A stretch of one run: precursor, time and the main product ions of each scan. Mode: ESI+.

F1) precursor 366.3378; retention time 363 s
	350.063: 25
	349.018: 304
	348.002: 999
	347.037: 239
	337.055: 29
	331.019: 61
	330.016: 99
	321.050: 66
	320.034: 123
	319.024: 145
	303.062: 21
	294.031: 25
	293.004: 94
	190.942: 33
	187.027: 26
	175.029: 55
	174.017: 54
	159.061: 55

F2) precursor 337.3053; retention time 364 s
	320.080: 158
	319.098: 999
	305.059: 53
	291.116: 126
	278.104: 27
	277.039: 127
	223.055: 90
	222.077: 738
	221.057: 49
	217.014: 43
	208.061: 60
	207.051: 250
	204.061: 21
	203.094: 49
	192.065: 48
	190.023: 54
	174.052: 45
	162.114: 24
	132.042: 45

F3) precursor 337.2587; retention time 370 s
	320.087: 185
	319.096: 999
	305.003: 79
	291.090: 131
	288.074: 30
	277.076: 202
	223.087: 133
	222.076: 912
	221.113: 57
	217.082: 63
	208.069: 39
	207.055: 308
	203.097: 55
	192.081: 64
	190.036: 69
	189.048: 28
	174.037: 25
	164.107: 20
	162.048: 31
	133.109: 41
	132.081: 59

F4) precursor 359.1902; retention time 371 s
	342.171: 133
	341.123: 190
	338.974: 235
	327.054: 652
	325.142: 167
	323.098: 258
	313.027: 153
	310.032: 464
	299.062: 162
	294.990: 453
	279.121: 131
	269.990: 206
	256.974: 282
	244.040: 151
	240.963: 168
	229.025: 278
	225.054: 155
	213.030: 165
	207.027: 999
	205.998: 312
	191.988: 216
	191.140: 128
	189.077: 210
	177.967: 153
	169.972: 194
	154.060: 558
	153.053: 254
	136.986: 482

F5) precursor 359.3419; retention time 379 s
	341.125: 113
	332.348: 98
	327.056: 737
	317.040: 100
	311.130: 116
	310.047: 508
	295.002: 403
	269.966: 149
	252.074: 86
	244.040: 84
	240.949: 105
	237.053: 292
	229.028: 268
	223.967: 123
	221.945: 115
	214.070: 214
	213.000: 165
	209.058: 117
	207.969: 112
	207.033: 999
	206.078: 244
	191.981: 155
	168.099: 107
	154.014: 558
	153.002: 187
	150.955: 146
	145.065: 207
	137.019: 156

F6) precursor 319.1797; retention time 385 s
	306.033: 31
	305.030: 68
	291.105: 78
	289.038: 182
	288.740: 23
	288.068: 878
	286.969: 999
	277.178: 27
	270.035: 24
	259.130: 71
	257.017: 23
	255.976: 56
	248.969: 21
	231.039: 24
	222.061: 79
	221.062: 72
	217.101: 103
	211.928: 23
	208.029: 30
	203.061: 67
	202.053: 23
	197.241: 21
	191.052: 37
	190.078: 151
	186.164: 40
	184.179: 35
	162.019: 43
	137.091: 26

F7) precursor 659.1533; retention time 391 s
	341.979: 164
	340.979: 999
	309.939: 29
	308.924: 171

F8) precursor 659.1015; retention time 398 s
	643.081: 34
	642.157: 39
	641.233: 51
	640.989: 63
	640.306: 41
	640.116: 64
	639.843: 20
	639.074: 46
	621.065: 25
	614.031: 63
	612.082: 43
	611.188: 26
	611.061: 82
	600.138: 54
	599.812: 22
	599.157: 110
	595.110: 21
	583.071: 57
	561.050: 26
	560.118: 61
	341.966: 131
	340.978: 999
	309.986: 31
	308.959: 192

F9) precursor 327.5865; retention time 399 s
	311.137: 408
	310.129: 201
	309.150: 999
	291.177: 238
	283.213: 81
	281.148: 352
	273.195: 64
	267.206: 86
	265.183: 82
	263.132: 267
	255.174: 64
	253.149: 146
	249.233: 76
	241.099: 91
	239.169: 98
	229.084: 94
	225.154: 91
	219.105: 57
	215.058: 87
	211.076: 65
	209.145: 87
	201.106: 63
	197.081: 57
	189.148: 72
	187.209: 64
	163.132: 63
	159.132: 110
	151.128: 69

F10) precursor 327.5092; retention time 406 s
	311.170: 553
	310.212: 294
	309.131: 999
	308.237: 185
	293.102: 72
	291.151: 183
	283.180: 221
	281.139: 358
	271.122: 85
	267.131: 155
	265.217: 159
	263.123: 222
	253.143: 113
	249.168: 84
	243.138: 85
	241.130: 85
	229.114: 121
	227.146: 150
	225.105: 100
	223.096: 120
	215.113: 114
	213.195: 114
	211.142: 85
	207.077: 104
	187.057: 85
	185.106: 126
	171.059: 72
	159.141: 97

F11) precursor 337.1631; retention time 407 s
	321.006: 182
	320.068: 604
	319.162: 999
	318.082: 78
	295.258: 122
	294.210: 56
	293.112: 121
	291.113: 63
	279.274: 71
	277.112: 128
	267.223: 74
	265.171: 82
	263.156: 73
	255.187: 90
	253.145: 159
	241.167: 113
	239.130: 123
	235.164: 96
	227.129: 59
	225.072: 70
	223.134: 134
	222.055: 473
	213.047: 76
	207.042: 194
	190.161: 61
	189.116: 98
	173.103: 58
	147.131: 55

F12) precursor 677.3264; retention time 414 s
	660.039: 35
	659.027: 123
	612.987: 91
	612.110: 35
	596.074: 96
	595.085: 200
	493.031: 30
	412.154: 235
	411.170: 999
	377.046: 22
	376.039: 75
	358.021: 20
	357.086: 29
	341.015: 38
	312.125: 57
	311.224: 22
	302.084: 33
	300.066: 59
	295.096: 160
	294.116: 788
	272.094: 30
	266.100: 97
	251.104: 38

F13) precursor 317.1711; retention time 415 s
	287.022: 58
	286.055: 217
	269.204: 32
	258.076: 51
	257.056: 113
	248.042: 38
	247.034: 357
	243.006: 24
	232.065: 56
	220.995: 92
	220.022: 999
	217.030: 40
	216.009: 74
	190.131: 39
	189.021: 70
	163.038: 51
	162.022: 21

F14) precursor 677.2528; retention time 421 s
	660.982: 32
	660.099: 93
	659.064: 207
	658.061: 55
	657.060: 35
	635.377: 31
	613.659: 30
	596.105: 103
	595.112: 294
	577.165: 33
	493.074: 71
	476.129: 30
	429.109: 32
	417.089: 40
	412.145: 182
	411.133: 805
	376.115: 69
	357.919: 30
	357.116: 47
	340.998: 36
	313.053: 40
	312.092: 60
	300.020: 80
	295.102: 174
	294.091: 999
	272.090: 44
	266.133: 129
	251.063: 44

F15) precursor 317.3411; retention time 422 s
	300.374: 63
	299.181: 252
	298.240: 147
	297.967: 34
	295.897: 36
	294.946: 31
	287.985: 74
	286.978: 95
	286.055: 311
	276.018: 87
	272.878: 40
	270.295: 38
	263.237: 49
	257.071: 343
	253.222: 65
	247.057: 222
	243.008: 33
	231.991: 41
	221.103: 149
	220.049: 999
	217.917: 39
	216.982: 145
	215.986: 43
	199.014: 38
	192.112: 84
	190.018: 42
	189.029: 91
	162.113: 65

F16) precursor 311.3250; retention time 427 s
	293.127: 769
	283.145: 132
	275.126: 153
	269.161: 149
	266.149: 88
	265.165: 999
	255.190: 145
	251.137: 365
	241.095: 64
	237.130: 85
	229.099: 60
	227.104: 84
	226.193: 93
	225.156: 289
	223.161: 187
	213.094: 90
	211.138: 82
	209.156: 198
	203.084: 58
	201.121: 75
	199.136: 63
	197.126: 95
	195.106: 124
	185.150: 68
	183.111: 94
	171.169: 125
	159.155: 111
	157.110: 88

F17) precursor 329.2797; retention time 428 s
	312.153: 110
	311.173: 999
	301.197: 29
	293.145: 143
	284.136: 24
	283.159: 181
	275.090: 24
	269.142: 65
	265.145: 230
	257.123: 31
	255.154: 62
	251.150: 51
	244.165: 28
	243.111: 44
	239.209: 29
	229.145: 46
	227.104: 34
	225.127: 125
	215.115: 29
	213.137: 31
	211.195: 28
	209.131: 38
	199.072: 28
	197.113: 26
	187.056: 25
	185.145: 32
	173.173: 27
	171.115: 30

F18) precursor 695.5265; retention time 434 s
	678.973: 102
	677.995: 424
	677.016: 999
	668.055: 117
	667.005: 294
	658.987: 99
	651.066: 78
	650.031: 58
	648.959: 149
	613.062: 61
	612.125: 56
	534.940: 72
	522.015: 167
	520.990: 371
	520.008: 98
	519.067: 103
	508.987: 132
	504.007: 137
	502.993: 211
	494.080: 104
	493.072: 183
	492.038: 133
	490.998: 129
	475.090: 103
	360.975: 90
	360.061: 106
	347.019: 80
	346.008: 58

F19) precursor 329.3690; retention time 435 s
	312.171: 173
	311.175: 999
	310.142: 42
	301.177: 46
	294.157: 71
	293.185: 303
	284.187: 64
	283.179: 213
	269.143: 70
	266.188: 67
	265.196: 260
	255.116: 155
	251.113: 56
	243.199: 57
	241.132: 48
	237.162: 33
	229.012: 36
	227.118: 48
	226.153: 69
	225.140: 163
	223.107: 50
	213.092: 36
	212.099: 52
	209.089: 42
	199.153: 49
	197.088: 47
	183.173: 46
	171.085: 38

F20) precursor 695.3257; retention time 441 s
	679.002: 116
	678.013: 431
	676.989: 999
	676.102: 158
	675.308: 224
	675.087: 310
	668.030: 153
	667.005: 359
	660.075: 99
	658.932: 145
	648.987: 257
	621.041: 92
	522.019: 218
	521.063: 557
	520.014: 153
	518.992: 165
	509.061: 185
	503.003: 299
	494.045: 93
	492.964: 159
	491.997: 92
	491.042: 273
	411.140: 116
	362.005: 90
	360.097: 138
	348.182: 117
	347.133: 448
	311.203: 117

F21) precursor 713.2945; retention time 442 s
	695.983: 360
	694.988: 999
	694.040: 122
	693.174: 203
	685.004: 52
	677.930: 46
	677.037: 173
	675.003: 52
	667.076: 69
	658.999: 49
	649.022: 47
	540.147: 51
	539.047: 116
	538.032: 201
	537.038: 214
	522.011: 72
	521.000: 105
	520.008: 61
	518.971: 85
	504.067: 46
	500.969: 58
	367.136: 127
	364.063: 45
	363.015: 59
	349.063: 51
	348.114: 63
	347.208: 117
	331.042: 118

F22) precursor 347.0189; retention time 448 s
	330.105: 103
	329.149: 589
	327.182: 95
	319.037: 39
	312.204: 95
	311.163: 632
	309.137: 29
	294.170: 33
	293.144: 130
	283.198: 60
	276.157: 27
	275.154: 108
	271.177: 24
	269.175: 71
	265.198: 71
	258.133: 159
	257.130: 999
	251.146: 25
	240.170: 24
	239.120: 88
	231.206: 105
	229.139: 69
	227.230: 33
	213.126: 27
	211.154: 81
	201.092: 30
	173.174: 36
	171.097: 25

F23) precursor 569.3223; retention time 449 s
	555.951: 139
	553.140: 389
	552.062: 275
	551.072: 368
	550.087: 562
	538.012: 112
	534.102: 130
	533.138: 93
	532.064: 132
	527.942: 124
	526.965: 89
	525.430: 85
	511.046: 112
	510.392: 141
	509.287: 999
	506.110: 95
	505.765: 83
	501.945: 88
	496.108: 79
	494.894: 132
	494.106: 75
	403.100: 80
	393.167: 135
	355.034: 92
	353.200: 142
	345.106: 100
	318.942: 86
	265.053: 86

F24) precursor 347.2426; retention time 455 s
	330.173: 183
	329.153: 886
	328.191: 140
	327.184: 176
	312.156: 149
	311.159: 758
	310.104: 55
	309.157: 73
	294.144: 48
	293.165: 156
	285.143: 33
	283.159: 62
	275.129: 147
	269.158: 121
	265.131: 55
	258.155: 195
	257.120: 999
	255.109: 34
	254.242: 32
	239.142: 104
	231.109: 135
	227.142: 68
	225.177: 29
	213.200: 73
	211.090: 94
	201.075: 51
	173.145: 44
	171.091: 31

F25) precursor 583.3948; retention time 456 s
	567.019: 50
	566.034: 311
	565.610: 22
	565.057: 999
	564.128: 25
	549.115: 22
	548.930: 22
	548.076: 123
	547.080: 333
	530.103: 67
	529.105: 165

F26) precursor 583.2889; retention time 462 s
	571.058: 43
	567.057: 121
	566.033: 328
	565.059: 999
	564.117: 54
	549.074: 33
	548.045: 398
	547.063: 797
	542.956: 22
	538.017: 29
	537.021: 46
	530.087: 68
	529.036: 217
	521.126: 27
	511.133: 52
	510.273: 52
	509.230: 110
	501.132: 35
	425.113: 22
	353.165: 21
	329.208: 23
	257.029: 23
	217.024: 50

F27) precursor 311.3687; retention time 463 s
	294.186: 116
	293.158: 999
	283.204: 275
	275.167: 215
	269.136: 114
	266.198: 110
	265.171: 901
	255.119: 183
	251.158: 321
	243.136: 97
	241.113: 110
	237.128: 165
	227.151: 186
	226.164: 208
	225.184: 345
	223.161: 176
	217.118: 105
	211.146: 112
	209.142: 332
	203.109: 111
	201.137: 139
	199.145: 132
	197.153: 106
	185.147: 120
	173.153: 101
	171.147: 156
	159.143: 144
	157.175: 96

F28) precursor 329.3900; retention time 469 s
	312.172: 202
	311.180: 999
	299.194: 28
	294.116: 25
	293.175: 176
	283.124: 66
	275.157: 30
	269.137: 50
	266.188: 24
	265.171: 140
	255.101: 38
	251.111: 37
	243.111: 31
	241.128: 20
	227.093: 43
	226.117: 66
	225.138: 142
	223.102: 33
	211.157: 41
	209.135: 52
	203.138: 24
	195.098: 21
	159.132: 24

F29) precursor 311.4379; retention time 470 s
	294.141: 212
	293.159: 999
	283.156: 360
	275.082: 280
	267.207: 130
	265.152: 988
	255.089: 160
	251.105: 255
	241.157: 99
	237.018: 169
	231.198: 94
	227.103: 280
	226.184: 239
	225.145: 423
	223.108: 319
	213.057: 120
	210.110: 116
	209.083: 330
	201.123: 95
	195.033: 123
	185.081: 122
	176.069: 123
	172.207: 115
	171.103: 151
	169.205: 108
	159.164: 207
	157.091: 149
	137.058: 147

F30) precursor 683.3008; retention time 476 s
	666.943: 61
	665.946: 376
	665.011: 999
	648.979: 23
	648.025: 102
	646.995: 269
	633.022: 23
	615.953: 39
	614.965: 141
	571.050: 25
	387.023: 30
	320.042: 26
	319.041: 156
	286.984: 41

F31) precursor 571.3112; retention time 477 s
	557.985: 77
	556.938: 373
	555.968: 999
	540.959: 55
	539.953: 79
	538.982: 158
	513.042: 25
	512.013: 115
	511.032: 331

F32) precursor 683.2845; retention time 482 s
	666.993: 36
	665.948: 348
	664.966: 999
	664.025: 28
	663.779: 28
	648.002: 124
	646.957: 336
	632.968: 20
	615.955: 40
	614.975: 104
	612.647: 27
	570.995: 27
	493.070: 21
	320.040: 29
	319.009: 159
	286.967: 67

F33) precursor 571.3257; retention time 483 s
	558.023: 68
	556.955: 391
	555.963: 999
	552.932: 49
	540.936: 72
	540.012: 60
	538.953: 234
	512.978: 62
	511.983: 142
	511.012: 303
	497.022: 33

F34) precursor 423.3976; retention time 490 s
	406.178: 257
	405.915: 212
	405.151: 999
	404.135: 540
	402.153: 144
	395.292: 121
	394.999: 156
	393.862: 161
	391.183: 239
	387.203: 128
	386.247: 134
	378.057: 250
	377.094: 188
	364.100: 294
	351.269: 146
	340.116: 156
	337.305: 119
	317.294: 127
	307.193: 134
	306.288: 131
	296.086: 133
	295.144: 180
	267.866: 134
	265.164: 209
	261.023: 205
	251.910: 119
	237.184: 143
	191.109: 125

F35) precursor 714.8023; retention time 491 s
	697.051: 417
	696.671: 70
	696.035: 335
	694.990: 702
	685.017: 84
	682.978: 178
	682.097: 71
	678.991: 116
	676.996: 180
	668.007: 112
	667.072: 140
	649.279: 83
	648.894: 78
	631.061: 71
	538.985: 75
	504.988: 89
	503.088: 139
	367.066: 83
	366.032: 115
	365.009: 182
	349.039: 156
	348.001: 124
	346.960: 137
	333.026: 76
	332.066: 432
	331.062: 999
	319.030: 85
	303.095: 140

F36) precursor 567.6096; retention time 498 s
	553.906: 34
	551.025: 41
	550.061: 259
	549.096: 839
	548.005: 33
	536.967: 42
	533.075: 78
	532.077: 290
	531.067: 999
	514.113: 24
	513.070: 92

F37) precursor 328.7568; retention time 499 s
	312.232: 125
	311.166: 710
	310.257: 304
	309.172: 999
	293.134: 195
	291.142: 234
	284.215: 95
	283.193: 299
	282.206: 115
	281.206: 481
	271.137: 95
	267.151: 178
	265.154: 236
	263.177: 252
	255.142: 167
	253.121: 209
	249.096: 131
	243.199: 152
	241.233: 109
	239.114: 184
	231.155: 95
	229.158: 129
	227.093: 102
	225.088: 198
	211.126: 180
	209.086: 152
	201.026: 109
	159.110: 127

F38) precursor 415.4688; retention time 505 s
	398.108: 36
	397.104: 128
	296.026: 32
	295.050: 377
	279.129: 79
	277.100: 132
	259.021: 46
	251.082: 21
	247.074: 54
	151.063: 52
	134.136: 21
	133.101: 178
	127.058: 79
	120.121: 109
	119.122: 999
	117.120: 49

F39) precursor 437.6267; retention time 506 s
	420.211: 32
	419.172: 51
	418.135: 53
	417.118: 33
	407.181: 116
	377.187: 43
	305.168: 25
	304.104: 111
	303.089: 999
	300.026: 31
	242.993: 28
	228.200: 352

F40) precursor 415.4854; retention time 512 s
	398.250: 60
	397.846: 28
	397.102: 161
	396.233: 43
	392.367: 20
	352.105: 26
	296.031: 27
	295.060: 372
	280.080: 27
	279.100: 49
	277.034: 133
	259.272: 39
	259.060: 32
	247.084: 28
	211.138: 26
	151.052: 37
	133.109: 185
	127.073: 46
	120.118: 60
	119.125: 999
	117.121: 32
	115.083: 21

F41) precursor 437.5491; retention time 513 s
	428.199: 29
	421.158: 35
	420.135: 78
	419.133: 117
	413.013: 73
	407.168: 52
	395.116: 29
	393.284: 43
	391.195: 47
	375.147: 37
	352.218: 47
	350.005: 29
	331.928: 40
	330.963: 32
	304.122: 211
	303.090: 999
	284.066: 34
	283.242: 29
	267.165: 112
	265.179: 34
	264.053: 28
	259.027: 71
	255.147: 37
	242.964: 74
	241.238: 39
	237.241: 35
	229.091: 28
	228.148: 129

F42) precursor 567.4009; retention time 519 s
	551.056: 51
	550.046: 294
	549.092: 999
	533.105: 77
	532.072: 261
	531.041: 689
	513.095: 77
	257.055: 28

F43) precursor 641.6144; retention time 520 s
	625.263: 156
	624.169: 487
	623.194: 999
	599.246: 26
	598.228: 75
	597.235: 269
	596.232: 33
	579.104: 23
	524.191: 55
	492.210: 35
	336.278: 25
	306.068: 96
	289.008: 51
	288.049: 101

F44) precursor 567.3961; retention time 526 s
	551.045: 84
	550.555: 25
	550.050: 395
	549.064: 999
	548.611: 25
	548.099: 73
	539.460: 26
	533.102: 70
	532.088: 242
	531.096: 753
	513.073: 50
	485.054: 21

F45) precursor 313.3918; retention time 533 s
	296.272: 138
	295.177: 496
	277.145: 170
	269.170: 111
	267.213: 999
	257.123: 510
	253.122: 276
	243.082: 258
	241.112: 99
	239.151: 219
	229.201: 269
	228.265: 180
	227.165: 151
	221.075: 107
	215.140: 133
	213.117: 119
	211.107: 223
	205.058: 120
	201.042: 136
	199.097: 194
	197.138: 255
	185.132: 165
	183.098: 123
	173.189: 110
	171.184: 180
	159.126: 213
	157.115: 122
	145.134: 137

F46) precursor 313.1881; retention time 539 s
	296.152: 167
	295.181: 999
	294.232: 562
	293.159: 417
	277.174: 434
	267.170: 709
	265.156: 446
	257.129: 380
	253.144: 294
	251.138: 172
	243.100: 169
	241.132: 135
	239.114: 371
	229.125: 382
	228.140: 274
	227.156: 510
	226.121: 257
	225.121: 348
	215.153: 180
	213.134: 149
	211.116: 306
	209.178: 151
	201.172: 190
	197.092: 262
	183.136: 146
	173.176: 187
	161.168: 181
	159.132: 161

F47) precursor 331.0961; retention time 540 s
	314.216: 195
	313.200: 999
	312.189: 67
	311.165: 379
	301.224: 44
	296.197: 43
	295.187: 178
	293.212: 68
	285.160: 51
	284.264: 51
	283.149: 67
	277.147: 34
	267.167: 118
	265.165: 58
	257.162: 41
	243.132: 69
	241.167: 41
	239.094: 32
	231.130: 30
	228.135: 41
	227.199: 98
	225.157: 42
	215.075: 44
	211.082: 47
	199.129: 42
	187.144: 39
	173.154: 34
	147.138: 29

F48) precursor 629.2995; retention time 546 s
	614.188: 40
	613.216: 293
	612.216: 958
	611.264: 999
	610.302: 156
	602.283: 50
	601.262: 129
	585.272: 67
	542.184: 124
	525.259: 84
	524.242: 311
	497.283: 38
	496.288: 121
	425.271: 182
	356.218: 121
	339.181: 54
	338.195: 290
	316.146: 58
	310.228: 62
	293.079: 51
	292.126: 470
	280.096: 41
	276.096: 60
	275.102: 473
	274.128: 160
	257.074: 72
	226.243: 46
	209.210: 39

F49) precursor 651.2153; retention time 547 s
	635.256: 52
	634.263: 365
	633.239: 960
	623.264: 79
	615.277: 40
	589.269: 105
	566.232: 49
	565.231: 267
	564.233: 697
	547.258: 142
	546.221: 572
	544.280: 39
	519.260: 133
	518.265: 377
	502.329: 39
	465.209: 31
	378.230: 25
	377.292: 35
	362.137: 23
	361.212: 159
	360.216: 999
	319.064: 39
	315.068: 92
	314.090: 536
	296.046: 105
	284.107: 29
	252.104: 66
	227.080: 47

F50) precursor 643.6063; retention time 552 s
	627.188: 62
	626.207: 320
	625.235: 999
	600.236: 82
	599.219: 239
	598.220: 68
	498.299: 22
	494.313: 48
	482.271: 29
	425.183: 43
	356.222: 24
	338.153: 28
	306.081: 110
	288.998: 35
	288.033: 90
	269.999: 26
	268.053: 21

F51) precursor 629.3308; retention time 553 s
	613.283: 261
	612.209: 758
	611.216: 999
	601.299: 65
	585.334: 72
	583.238: 91
	581.268: 53
	543.227: 70
	542.132: 83
	540.987: 52
	525.283: 44
	524.209: 129
	496.290: 124
	482.207: 46
	426.251: 45
	425.261: 137
	407.172: 64
	356.226: 76
	339.254: 148
	338.185: 136
	310.237: 76
	293.075: 95
	292.088: 421
	290.078: 66
	276.042: 62
	275.071: 240
	274.109: 169
	257.089: 44

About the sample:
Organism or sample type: Fungi
MS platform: amaZon X
Preparation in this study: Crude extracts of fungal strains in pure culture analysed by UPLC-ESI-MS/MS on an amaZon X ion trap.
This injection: setting: root endosphere isolate; material: crude extract of pure fungal culture; method: UPLC-ESI-MS/MS, amaZon X
Title: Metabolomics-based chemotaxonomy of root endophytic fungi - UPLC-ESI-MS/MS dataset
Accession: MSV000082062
